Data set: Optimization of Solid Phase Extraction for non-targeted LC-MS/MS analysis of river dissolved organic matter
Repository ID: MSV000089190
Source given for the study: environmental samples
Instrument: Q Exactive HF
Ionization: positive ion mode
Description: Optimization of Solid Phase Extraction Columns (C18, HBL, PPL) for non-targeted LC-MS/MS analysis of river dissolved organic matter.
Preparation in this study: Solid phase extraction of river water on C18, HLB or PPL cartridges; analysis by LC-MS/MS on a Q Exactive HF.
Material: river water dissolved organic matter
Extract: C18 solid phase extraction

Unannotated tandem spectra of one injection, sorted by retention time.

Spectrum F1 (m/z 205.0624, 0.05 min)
#m/e;rel_int (%)
205.0624;100
187.0518;54
167.0557;2
159.0571;6
149.0360;5
133.0413;3
111.0208;7
105.0102;2
55.0185;64

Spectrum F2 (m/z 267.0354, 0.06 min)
#m/e;rel_int (%)
267.0347;18
265.0197;21
252.9832;26
251.0048;8
248.9896;4
247.0130;5
229.0015;37
227.0223;9
225.0431;7
222.8937;3
211.0278;4
114.0741;3
96.9957;2
91.0579;100
75.0270;3
73.0474;97
61.0115;3

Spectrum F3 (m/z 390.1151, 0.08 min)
#m/e;rel_int (%)
310.1205;4
303.3118;3
301.0418;11
285.0458;62
285.0126;4
283.0303;100
269.0139;5
266.9996;6
218.2656;13
218.2401;7
91.0574;4
89.0011;3
73.0478;4

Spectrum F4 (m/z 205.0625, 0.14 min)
#m/e;rel_int (%)
205.0625;100
187.0519;56
159.0572;6
149.0360;6
133.0413;3
121.0416;2
111.0209;8
105.0105;2
55.0186;67

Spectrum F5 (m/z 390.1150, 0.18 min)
#m/e;rel_int (%)
301.0396;10
299.0609;4
296.0352;3
285.0456;59
283.0304;100
269.0129;5
267.0356;3
267.0002;7

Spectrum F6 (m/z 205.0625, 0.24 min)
#m/e;rel_int (%)
205.0624;100
187.0518;55
167.0555;2
159.0569;6
149.0360;6
133.0414;4
111.0208;7
105.0103;1
55.0185;64

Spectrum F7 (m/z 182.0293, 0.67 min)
#m/e;rel_int (%)
182.0292;2
175.0079;4
159.0132;100
156.9977;8
154.9823;2
144.9976;14
131.9533;2
130.9820;20
116.9665;15
98.9559;2
80.9456;7

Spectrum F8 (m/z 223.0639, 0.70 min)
#m/e;rel_int (%)
223.0634;28
209.0108;29
205.0630;100
187.0525;27
149.0232;23
91.0581;30
75.9809;16
55.0187;25

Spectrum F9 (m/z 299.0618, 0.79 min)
#m/e;rel_int (%)
299.0625;100
283.0305;14
281.0506;8
266.9993;6
263.1513;5
224.0778;8
158.8809;5

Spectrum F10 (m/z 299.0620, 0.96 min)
#m/e;rel_int (%)
299.0617;100
283.0315;22
281.0520;5
266.9983;5
218.2723;9
218.2483;11
91.0577;5
89.8598;4
69.9903;4

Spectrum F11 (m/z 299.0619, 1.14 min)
#m/e;rel_int (%)
299.0623;100
283.0295;19
281.0526;7
266.9995;5
265.0216;4
219.8675;14
77.0761;4

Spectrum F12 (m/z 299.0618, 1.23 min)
#m/e;rel_int (%)
299.0612;100
285.0251;4
283.0304;16
219.8716;12
182.0070;3
173.8102;3
164.0834;3
119.9695;4
81.0300;3

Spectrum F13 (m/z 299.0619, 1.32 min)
#m/e;rel_int (%)
299.0615;100
283.0294;22
281.0509;7
266.9984;5
218.2741;16
218.2482;11
73.0475;4

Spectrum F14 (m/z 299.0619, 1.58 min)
#m/e;rel_int (%)
299.0616;100
283.0306;22
223.5892;7
223.5676;7
223.5054;5
195.8780;5
193.5680;5
155.7407;5
95.2003;6
73.2256;5
57.4766;5

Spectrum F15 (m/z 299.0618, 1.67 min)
#m/e;rel_int (%)
299.0614;100
283.0294;21
281.0510;8
266.9965;6
233.9826;5
91.0572;6
87.8611;5
67.0629;5

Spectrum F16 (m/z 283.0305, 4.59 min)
#m/e;rel_int (%)
270.8478;10
268.9769;100
266.9986;18
257.1572;10
240.9632;10
237.0306;9
217.1985;9
179.8223;11
153.0456;9
123.0744;9
108.1434;8
92.9873;9
60.9208;9

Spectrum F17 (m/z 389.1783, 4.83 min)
#m/e;rel_int (%)
389.1758;100
331.1727;35
303.3253;7
219.1886;6
219.0393;14

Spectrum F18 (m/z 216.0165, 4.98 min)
#m/e;rel_int (%)
216.0164;100
166.0196;41
165.0118;18
137.0179;1

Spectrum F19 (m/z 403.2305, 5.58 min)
#m/e;rel_int (%)
403.2350;71
385.2000;7
331.2082;100
331.1709;24
194.0892;6

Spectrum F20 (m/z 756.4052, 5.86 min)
#m/e;rel_int (%)
561.2879;4
518.3321;4
303.3412;6
255.0915;3
218.0149;21
167.0374;11
141.0215;9
133.0861;5
123.0113;100
117.0919;4
96.8971;3
93.1137;3
89.0604;24
73.0652;5
73.0301;3
59.0499;6

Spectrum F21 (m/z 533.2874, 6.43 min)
#m/e;rel_int (%)
461.1817;100
460.1979;40
443.1739;5
439.7815;5
349.0543;4
233.8795;5
217.9204;26
199.0875;7
74.0969;39
71.0325;5

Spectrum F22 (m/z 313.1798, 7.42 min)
#m/e;rel_int (%)
313.1783;78
267.1723;12
252.1508;6
210.2154;5
209.8383;5
197.0961;6
185.0964;18
183.1152;5
159.0803;100
157.1012;9
77.1102;6

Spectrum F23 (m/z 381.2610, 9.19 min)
#m/e;rel_int (%)
381.2607;100
347.8095;5
303.3285;7
218.1325;21
206.0910;5
187.8761;5
174.1687;5
171.0630;36
117.8594;4

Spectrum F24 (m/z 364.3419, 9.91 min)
#m/e;rel_int (%)
220.0232;17
144.0226;6
74.0970;100
57.0706;14

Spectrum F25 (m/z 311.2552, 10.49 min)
#m/e;rel_int (%)
311.2556;100
303.3222;7
223.7311;6
217.5267;44
184.8889;13
158.7068;6
136.7075;6
98.6278;6
95.3662;5
69.2666;6
53.2256;5

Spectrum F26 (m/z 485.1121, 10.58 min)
#m/e;rel_int (%)
485.1125;100
303.3376;11
217.2363;20
176.3669;4
93.3672;4
68.1798;4
68.1092;4
52.3238;4

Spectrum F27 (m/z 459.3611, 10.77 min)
#m/e;rel_int (%)
280.0953;6
74.0970;100
67.0042;6
57.0705;8

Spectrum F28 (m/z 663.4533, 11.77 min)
#m/e;rel_int (%)
607.3878;9
551.3288;30
495.2660;100
439.2032;83
383.1413;63
327.0783;55
303.3454;11
303.3093;8
301.1961;4
57.0705;36

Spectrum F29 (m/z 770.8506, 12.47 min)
#m/e;rel_int (%)
419.2758;6
362.9291;9
226.9514;100
158.9639;43
98.0074;7
90.9770;49

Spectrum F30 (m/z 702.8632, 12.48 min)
#m/e;rel_int (%)
259.7283;5
247.1846;5
226.9518;100
158.9641;57
90.9771;65
90.9191;5
69.9801;5

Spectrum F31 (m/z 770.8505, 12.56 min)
#m/e;rel_int (%)
426.4282;6
362.9250;9
226.9514;100
158.9640;61
90.9772;61
84.0856;6
83.9473;7

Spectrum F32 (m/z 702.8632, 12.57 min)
#m/e;rel_int (%)
396.1665;4
362.9268;6
226.9514;100
226.9270;8
158.9639;52
122.0400;4
90.9770;66

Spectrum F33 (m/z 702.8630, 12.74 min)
#m/e;rel_int (%)
683.4825;5
391.1403;4
303.3228;10
283.1701;4
226.9516;100
212.9059;4
158.9643;84
90.9771;73
82.8981;4
57.0191;4

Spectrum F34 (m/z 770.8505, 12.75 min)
#m/e;rel_int (%)
631.5905;4
616.2954;4
385.8038;4
362.9248;9
313.1030;4
226.9513;100
158.9641;48
142.1520;4
90.9771;50

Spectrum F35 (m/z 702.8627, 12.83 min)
#m/e;rel_int (%)
362.9258;6
303.3179;6
226.9514;100
217.1008;26
180.9731;3
170.8756;3
158.9641;60
147.0102;3
137.0488;3
90.9771;61
80.0764;3

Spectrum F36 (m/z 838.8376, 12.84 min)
#m/e;rel_int (%)
543.8691;6
430.9161;6
386.2076;5
362.9255;18
328.1325;6
294.9373;7
262.8883;5
226.9512;100
221.1029;5
186.0933;5
161.8214;5
158.9639;58
144.0460;5
93.0120;5
90.9771;56

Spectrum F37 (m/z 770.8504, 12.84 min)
#m/e;rel_int (%)
569.9844;4
420.7644;4
382.1916;4
362.9243;9
356.0526;4
303.3416;8
303.3072;5
294.9407;6
248.9636;4
226.9765;6
226.9512;100
226.9269;7
158.9641;55
138.8915;4
90.9770;67
79.0376;4
58.0450;4

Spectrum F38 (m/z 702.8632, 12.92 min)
#m/e;rel_int (%)
362.9266;7
303.3519;6
303.3119;4
226.9515;100
158.9642;65
131.1322;3
91.0315;2
90.9771;66
82.9574;3
59.0497;3

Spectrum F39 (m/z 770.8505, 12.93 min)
#m/e;rel_int (%)
589.3289;4
362.9262;7
354.3199;4
303.3439;10
226.9515;100
195.8115;4
158.9642;57
90.9771;64
80.0524;3

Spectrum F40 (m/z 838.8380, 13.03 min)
#m/e;rel_int (%)
430.9099;7
362.9254;22
303.3503;7
294.9394;6
284.0475;4
226.9514;100
158.9643;47
90.9771;56
